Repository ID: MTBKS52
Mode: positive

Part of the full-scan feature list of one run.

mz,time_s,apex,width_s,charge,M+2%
142.963,4,1.0e1,3,-,-
111.981,6,7.1e0,6,-,-
262.849,6,9.1e0,6,-,-
275.879,7,6.1e0,3,-,-
107.953,7,8.5e0,5,-,-
241.882,9,7.8e0,4,-,-
118.941,10,9.1e0,5,-,-
163.943,10,7.1e0,5,-,-
145.930,10,2.3e1,6,-,-
118.946,10,1.2e1,5,-,-
111.019,10,6.1e0,5,-,-
143.959,12,2.6e1,24,-,-
186.956,13,2.1e1,5,-,-
102.089,13,9.7e0,5,-,-
112.954,13,9.1e0,7,-,-
142.961,15,1.7e1,4,-,-
262.857,15,8.3e0,4,-,-
241.886,16,1.3e1,3,-,-
158.004,17,2.3e1,6,-,-
118.937,18,1.2e1,6,-,-
275.886,18,6.1e0,4,-,-
163.940,18,9.6e0,3,-,-
139.967,19,1.4e1,6,-,-
102.015,19,1.1e1,4,-,-
145.934,20,2.8e1,13,-,-
208.946,20,7.1e0,3,-,-
186.956,20,2.5e1,5,-,-
106.992,20,7.0e0,6,-,-
101.964,20,6.1e0,8,-,-
118.945,22,1.8e1,3,-,-
159.964,22,1.1e1,4,-,-
142.958,22,1.1e1,4,-,-
236.930,22,7.1e0,4,-,-
130.969,23,3.6e1,8,-,-
117.935,23,2.4e1,12,-,-
102.089,23,1.2e1,6,-,-
139.963,25,1.8e1,5,-,-
186.960,26,2.2e1,14,-,-
118.941,26,1.5e1,5,-,-
140.989,26,6.1e0,8,-,-
128.952,27,4.4e1,24,-,-
149.956,27,6.1e0,3,-,-
112.957,28,1.4e1,2,-,-
102.017,28,7.1e0,4,-,-
186.954,29,1.9e1,3,-,-
139.031,29,6.1e0,4,-,-
117.937,31,2.4e1,5,-,-
102.093,31,1.1e1,2,-,-
263.858,31,6.1e0,5,-,-
145.933,32,2.0e1,5,-,-
158.006,32,1.3e1,10,-,-
129.039,32,7.1e0,4,-,-
135.945,33,1.6e1,3,-,-
139.969,36,1.6e1,5,-,-
118.947,36,1.5e1,6,-,-
195.911,36,8.1e0,3,-,-
143.963,36,1.7e1,7,-,-
111.025,36,7.0e0,3,-,-
117.937,38,2.9e1,3,-,-
102.013,38,1.3e1,9,-,-
143.960,39,1.7e1,4,-,-
186.962,40,1.9e1,5,-,-
525.899,42,4.1e1,3,-,-
450.899,42,4.0e1,3,-,-
452.895,42,3.4e1,2,-,-
330.858,42,2.8e1,4,-,-
241.999,42,2.6e1,3,-,-
499.901,42,2.2e1,3,-,-
700.785,43,5.0e1,3,-,-
100.024,43,4.9e1,4,-,-
215.913,43,4.6e1,4,-,-
411.925,43,4.4e1,4,-,-
301.898,43,3.4e1,4,-,-
443.875,43,3.1e1,4,-,-
116.986,43,2.8e1,3,-,-
475.778,43,2.6e1,3,-,-
297.944,43,2.6e1,3,-,-
244.013,43,2.0e1,4,-,-
105.965,43,1.7e1,3,-,-
244.870,43,3.8e1,4,-,-
702.780,43,3.7e1,3,-,-
105.005,43,3.1e1,4,-,-
133.001,43,2.9e1,4,-,-
123.044,43,2.8e1,3,-,-
130.020,43,2.6e1,4,-,-
149.952,43,2.4e1,4,-,-
615.845,43,2.0e1,3,-,-
753.878,43,8.3e0,3,-,-
412.923,44,4.4e1,4,-,-
265.928,44,3.0e1,3,-,-
224.905,44,2.2e1,4,-,-
1047.498,47,5.1e1,3,-,-
1536.305,47,4.7e1,4,-,-
1072.496,47,3.6e1,2,-,-
1057.500,47,3.1e1,4,-,-
1033.500,47,4.3e1,3,-,-
999.514,47,4.2e1,2,-,-
1159.448,47,4.1e1,2,-,-
1270.406,47,3.9e1,3,-,-
1570.256,47,3.8e1,3,-,-
